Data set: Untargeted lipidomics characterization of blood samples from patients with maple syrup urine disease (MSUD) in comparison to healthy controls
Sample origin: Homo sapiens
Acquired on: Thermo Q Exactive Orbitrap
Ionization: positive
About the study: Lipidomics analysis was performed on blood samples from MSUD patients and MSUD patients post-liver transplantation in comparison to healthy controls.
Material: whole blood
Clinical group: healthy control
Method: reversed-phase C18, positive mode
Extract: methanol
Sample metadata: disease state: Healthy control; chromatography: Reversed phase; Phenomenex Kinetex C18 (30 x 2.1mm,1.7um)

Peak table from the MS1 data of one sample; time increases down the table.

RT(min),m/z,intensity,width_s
2.40,760.2213,2.7e4,61
2.42,900.5580,1.9e5,5
2.42,154.1419,1.3e5,58
2.42,776.5753,1.1e5,10
2.42,420.4040,5.4e4,6
2.42,623.5022,3.8e4,9
2.42,878.6396,3.4e4,39
2.42,138.1276,3.3e4,98
2.42,182.1903,2.6e4,44
2.42,515.4243,2.4e4,22
2.45,167.1542,2.1e5,58
2.45,140.1262,1.2e5,74
2.45,504.4042,1.0e5,6
2.45,256.1839,8.2e4,57
2.45,427.3775,7.2e4,6
2.45,293.1740,4.2e4,11
2.45,209.2011,3.5e4,57
2.45,156.1494,3.4e4,70
2.45,354.2760,3.4e4,90
2.45,501.4082,3.2e4,23
2.47,857.5132,1.9e5,4
2.47,538.4820,1.8e5,4
2.47,275.1637,6.0e4,8
2.47,811.5992,4.8e4,5
2.47,831.5716,4.6e4,6
2.47,335.2210,4.0e4,8
2.47,832.2391,3.2e4,79
2.47,326.2534,3.0e4,64
2.47,200.0592,2.6e4,80
2.49,371.1006,1.8e5,6
2.49,463.3772,9.7e4,6
2.49,445.3668,9.1e4,10
2.49,309.2267,8.1e4,98
2.49,883.5268,7.5e4,8
2.49,239.1485,7.2e4,104
2.49,674.2290,5.0e4,10
2.49,156.1382,4.3e4,114
2.49,399.3460,4.2e4,8
2.49,256.1752,2.8e4,12
2.51,728.5204,2.0e5,8
2.51,734.2504,4.5e4,6
2.53,366.3723,2.3e5,8
2.53,713.4970,2.2e5,4
2.53,890.5721,2.1e5,4
2.53,491.3834,1.6e5,5
2.53,251.1851,1.0e5,121
2.53,433.0042,3.6e4,6
2.53,181.1334,2.7e4,84
2.55,697.4800,2.4e5,4
2.55,828.5589,1.2e5,9
2.55,343.2947,7.8e4,14
2.55,803.6601,7.7e4,6
2.55,419.3513,7.4e4,9
2.55,212.2007,7.2e4,86
2.55,226.2163,5.5e4,98
2.55,199.1803,5.2e4,134
2.55,240.2317,4.8e4,22
2.55,825.6458,4.8e4,6
2.55,137.0960,4.5e4,63
2.55,283.2012,3.8e4,70
2.55,171.1377,3.7e4,9
2.55,228.2320,3.6e4,105
2.55,195.1378,3.5e4,131
2.55,227.1276,3.4e4,122
2.55,214.1437,3.2e4,87
2.55,238.0925,3.1e4,10
2.57,928.5895,2.3e5,5
2.57,219.1739,2.0e5,9
2.57,651.5315,1.7e5,6
2.57,829.6756,1.6e5,6
2.57,227.2003,5.6e4,106
2.57,765.5278,5.2e4,6
2.57,158.1538,5.0e4,78
2.57,1055.2959,4.7e4,70
2.57,759.2210,4.6e4,83
2.57,172.1330,4.6e4,111
2.57,290.1591,3.5e4,9
2.57,144.1380,3.5e4,11
2.57,556.4416,3.3e4,10
2.57,512.4152,3.2e4,20
2.57,237.1844,2.4e4,5
2.59,341.3043,1.8e5,6
2.59,826.5921,1.7e5,10
2.59,801.6445,1.2e5,6
2.59,685.2026,7.4e4,97
2.59,760.5810,5.2e4,14
2.59,225.1959,5.1e4,79
2.59,624.2354,4.2e4,48
2.59,184.1886,4.2e4,15
2.59,290.2684,3.1e4,9
2.61,930.6037,2.4e5,5
2.61,747.6004,2.1e5,4
2.61,653.5487,1.8e5,5
2.61,827.6608,1.5e5,5
2.61,790.5872,7.5e4,24
2.61,548.4669,6.0e4,5
2.61,349.2366,4.4e4,5
2.61,1054.2958,4.0e4,65
2.61,213.1484,3.5e4,128
2.64,551.5018,2.1e5,6
2.64,425.3618,1.0e5,6
2.64,175.0899,4.1e4,139
2.64,269.2104,2.9e4,13
2.66,796.5450,2.4e5,4
2.66,822.5597,2.1e5,8
2.66,448.9777,4.4e4,25
2.68,170.1730,4.4e4,31
2.70,932.6156,1.6e5,6
2.70,865.5741,1.2e5,9
2.72,155.1541,1.6e5,101
2.72,611.1824,1.2e5,16
2.76,826.5943,2.2e5,9
2.76,202.1431,1.4e5,6
2.76,283.2625,7.5e4,20
2.78,168.1018,7.5e4,76
2.78,169.0858,6.8e4,145
2.84,155.1538,1.8e5,5
2.93,848.6891,2.3e5,9
2.93,668.6167,1.9e5,6
2.93,149.0230,1.5e5,10
2.95,682.5449,1.1e5,50
2.97,609.5266,2.2e5,7
2.97,226.1197,1.6e5,24
2.97,282.2786,1.6e5,9
2.97,850.6250,1.5e5,10
2.97,294.3150,1.1e5,7
2.99,800.5526,2.2e5,11
2.99,843.7038,9.8e4,9
2.99,368.4246,9.1e4,36
2.99,199.1802,5.6e4,32
3.01,184.1886,5.0e4,7
3.03,830.6050,2.2e5,5
3.03,882.7082,1.4e5,9
3.03,367.3351,1.3e5,14
3.03,350.3262,9.3e4,105
3.05,788.7318,2.5e5,9
3.05,197.1650,1.5e5,7
3.05,530.9809,7.1e4,36
3.05,170.1173,5.0e4,9
3.07,337.2728,1.7e5,10
3.07,1428.8525,1.2e5,6
3.07,527.4339,1.0e5,33
3.07,159.1126,9.0e4,37
3.07,339.3445,8.3e4,12
3.07,153.0910,7.6e4,114
3.09,448.9780,1.2e5,54
3.09,184.0812,1.2e5,6
3.11,724.5255,1.1e5,28
3.13,819.6667,1.5e5,5
3.16,936.7479,2.3e5,5
3.16,1430.8632,7.2e4,9
3.16,240.2326,5.6e4,105
3.18,860.6525,1.7e5,5
3.20,696.5906,2.5e5,6
3.20,274.2736,1.1e5,15
3.20,332.3307,5.9e4,21
3.20,283.2629,4.8e4,18
3.20,175.0896,4.3e4,9
3.22,904.7576,2.4e5,6
3.22,1463.3106,1.7e5,6
3.22,184.0816,1.4e5,23
3.22,269.1857,1.2e5,99
3.22,450.3573,1.1e5,22
3.22,676.2326,1.1e5,47
3.22,341.3044,1.0e5,9
3.22,259.1901,9.7e4,67
3.22,571.4600,9.7e4,55
3.22,429.2394,9.3e4,34
3.22,483.4075,9.2e4,56
3.22,930.7701,9.2e4,6
3.22,144.1379,8.3e4,11
3.22,430.3889,6.7e4,16
3.22,207.1589,6.3e4,37
3.22,659.5122,6.3e4,22
3.22,151.0963,5.6e4,29
3.22,213.1483,5.5e4,21
3.22,716.5224,5.0e4,18
3.24,723.7314,2.3e5,8
3.24,862.6656,1.5e5,5
3.24,262.2524,1.2e5,6
3.24,301.2370,4.9e4,18
3.26,464.3730,1.6e5,27
3.26,439.3806,1.4e5,39
3.26,922.7217,9.2e4,10
3.26,277.1046,4.5e4,6
3.28,217.1042,1.5e5,10
3.28,413.2658,1.3e5,27
3.28,617.1794,1.2e5,29
3.28,200.0593,4.8e4,18
3.28,601.4862,4.3e4,12
3.30,1322.2643,2.2e5,6
3.30,263.1699,1.5e5,29
3.30,909.7428,5.5e4,9
3.30,163.0752,5.2e4,22
3.33,284.9719,2.4e5,45
3.33,884.7445,2.4e5,5
3.33,687.5688,2.2e5,5
3.33,203.1125,1.5e5,40
3.33,273.1669,1.4e5,17
3.33,279.2316,1.3e5,4
3.33,703.5413,1.2e5,9
3.33,300.9459,1.1e5,43
3.33,706.6125,1.0e5,8
3.33,732.6107,8.5e4,8
3.33,202.0923,5.6e4,12
3.33,382.9491,5.5e4,12
3.33,197.1648,4.5e4,12
3.33,246.1699,4.4e4,14
3.33,239.1277,4.0e4,12
3.33,195.1379,3.8e4,10
3.35,665.5796,1.9e5,4
3.35,886.7503,1.8e5,5
3.35,760.6398,1.4e5,4
3.35,812.5434,9.5e4,43
3.35,261.1306,7.9e4,17
3.35,686.5571,7.2e4,9
3.35,181.1698,4.4e4,16
3.35,188.1279,4.0e4,10
3.35,149.0597,3.6e4,10
3.37,812.6719,1.7e5,10
3.37,786.6565,1.1e5,8
3.37,917.7980,9.4e4,9
3.37,836.6696,4.7e4,8
3.37,741.5255,3.7e4,10
3.37,767.5414,3.4e4,5
3.39,331.2087,5.3e4,13
3.41,624.6286,2.2e5,5
3.41,902.7542,1.8e5,5
3.41,536.4376,9.7e4,8
3.41,864.7634,9.0e4,7
3.44,910.7485,2.3e5,7
3.44,753.6744,1.4e5,5
3.44,916.7950,1.3e5,8
3.44,660.6135,5.0e4,7
3.44,803.6933,4.1e4,5
3.44,139.0754,3.3e4,5
3.46,358.2409,5.7e4,10
3.48,327.0079,9.1e4,110
3.48,516.2083,6.6e4,12
3.50,149.0231,2.3e5,34
3.50,198.1851,1.8e5,104
3.50,167.0339,1.0e5,111
3.50,329.0049,1.0e5,117
3.50,433.3311,9.7e4,111
3.50,251.1277,7.5e4,94
3.50,834.6133,6.6e4,40
3.50,227.1276,4.9e4,10
3.50,170.1174,4.5e4,18
3.52,226.2165,1.2e5,107
3.52,363.2527,1.1e5,109
3.52,550.4671,9.8e4,61
3.52,316.3205,6.3e4,19
3.52,168.1747,6.3e4,93
3.52,269.2469,6.1e4,41
3.54,547.4708,2.3e5,5
3.54,169.0859,1.2e5,110
3.54,158.1539,1.1e5,106
3.54,534.4508,1.1e5,18
3.54,765.5767,9.9e4,32
3.54,342.3362,9.4e4,32
3.54,405.2997,8.9e4,106
3.54,172.1331,8.9e4,113
3.54,377.3255,7.2e4,16
3.54,351.0012,6.0e4,26
3.54,229.1435,5.5e4,90
3.54,230.2476,5.3e4,42
3.54,290.0811,4.8e4,13
3.56,212.2008,1.5e5,101
3.56,231.1589,7.3e4,27
3.56,421.3215,6.5e4,89
3.58,138.1277,1.9e5,83
3.58,464.3158,1.8e5,40
3.58,472.4354,1.6e5,18
3.58,166.1590,1.6e5,86
3.58,136.1120,1.4e5,40
3.58,726.5707,1.2e5,15
3.58,976.8295,1.2e5,7
3.58,854.7261,1.0e5,10
3.58,152.1069,9.8e4,80
3.58,448.3500,8.7e4,48
3.58,371.3258,8.0e4,11
3.58,227.2003,6.9e4,62
3.60,197.2011,2.3e5,104
3.60,161.1322,2.2e5,4
3.60,243.2103,2.1e5,4
3.60,543.4551,2.0e5,36
3.60,458.4197,2.0e5,37
3.60,266.2431,1.8e5,7
3.60,473.3763,1.5e5,10
3.60,478.3315,1.4e5,26
3.60,238.2121,1.2e5,7
3.60,147.1166,1.2e5,5
3.60,790.5880,1.0e5,24
3.60,172.1154,1.0e5,95
3.60,433.0041,9.6e4,15
3.60,455.3866,9.2e4,6
3.60,506.4408,7.4e4,57
3.60,198.1489,7.4e4,91
3.60,196.1330,7.0e4,48
3.60,382.9487,6.9e4,13
3.60,180.1745,5.6e4,18
3.60,144.1381,5.4e4,9
3.62,219.1967,2.5e5,5
3.62,268.9981,2.5e5,49
3.62,152.1434,2.3e5,81
3.62,184.1696,2.1e5,96
3.62,252.2276,2.0e5,7
3.62,521.4384,1.1e5,20
3.62,464.4304,1.1e5,18
3.62,508.4569,8.0e4,33
3.62,159.0415,5.6e4,18
3.64,614.4825,2.4e5,68
3.64,131.1625,1.5e5,109
3.64,594.4930,1.2e5,50
3.64,464.9520,9.8e4,32
3.64,530.9812,9.3e4,9
3.64,415.2113,7.8e4,94
3.64,714.5876,7.4e4,10
3.64,778.5728,6.1e4,10
3.64,136.9400,5.8e4,12
3.64,280.1623,5.5e4,91
3.64,659.5112,5.3e4,25
3.64,301.2370,4.9e4,22
3.64,251.0468,4.0e4,71
3.67,141.1385,2.4e5,109
3.67,170.1539,2.3e5,109
3.67,154.1590,5.8e4,99
3.67,197.1173,3.6e4,69
3.69,156.1383,8.9e4,108
3.69,264.1447,8.0e4,103
3.69,202.9691,7.3e4,20
3.69,183.1016,6.4e4,99
3.69,227.1278,4.8e4,71
3.69,163.0754,4.6e4,67
3.69,742.5375,4.2e4,13
3.69,341.3050,4.0e4,55
3.69,664.4566,3.9e4,64
3.71,894.8439,1.1e5,9
3.71,186.1125,1.0e5,96
3.71,171.1016,8.7e4,116
3.71,188.1281,4.0e4,71
3.73,908.8615,1.8e5,4
3.73,149.0598,3.8e4,67
3.73,226.1438,3.2e4,66
3.75,238.0930,7.6e4,91
3.75,290.1597,5.3e4,71
3.75,213.1122,3.3e4,68
3.75,241.1434,2.7e4,67
3.75,300.2898,2.6e4,63
3.75,198.2046,2.5e4,59
3.75,144.1748,2.1e4,62
3.78,313.1432,1.0e5,112
3.78,462.4153,3.1e4,60
3.78,289.2736,3.1e4,60
3.78,413.3624,3.0e4,60
3.78,242.1387,2.9e4,63
3.78,531.4463,2.8e4,55
3.78,469.4248,2.5e4,59
3.78,771.6014,2.3e4,11
3.78,517.4308,2.3e4,56
3.78,483.4398,2.2e4,18
3.80,586.5402,2.5e4,26
3.80,406.3037,2.1e4,34
3.82,358.2410,1.0e5,66
3.82,187.0965,2.6e4,67
3.82,199.0965,2.5e4,63
3.82,253.1798,2.2e4,14
3.82,395.3560,2.2e4,14
3.84,168.1020,2.0e5,68
3.84,285.2980,1.1e5,47
3.84,465.3774,3.1e4,66
3.84,253.1435,3.0e4,67
3.84,480.9265,2.9e4,12
3.84,369.1249,2.8e4,59
3.84,425.3623,2.7e4,52
3.84,455.4092,2.7e4,60
3.84,512.4160,2.5e4,12
3.84,558.4024,2.4e4,18
3.84,334.1859,2.2e4,58
3.84,169.1224,2.1e4,28
3.84,150.0267,2.1e4,11
3.84,211.1805,1.8e4,9
3.84,235.1692,1.7e4,24
3.86,427.3780,4.6e4,64
3.86,203.0915,2.1e4,33
3.89,580.4168,2.0e4,17
3.89,269.1384,2.0e4,13
3.89,267.1594,1.8e4,16
3.91,205.0860,3.5e4,71
3.91,202.1802,2.1e4,14
3.91,306.3002,1.7e4,11
3.93,672.5429,1.9e4,18
3.97,290.2689,1.9e4,20
4.02,165.0911,1.7e4,22
4.04,590.3900,2.1e4,8
4.04,263.2368,2.0e4,10
4.06,204.1231,1.9e4,28
4.10,500.3887,1.9e4,16
4.15,791.5918,2.9e4,63
4.15,395.3564,1.9e4,14
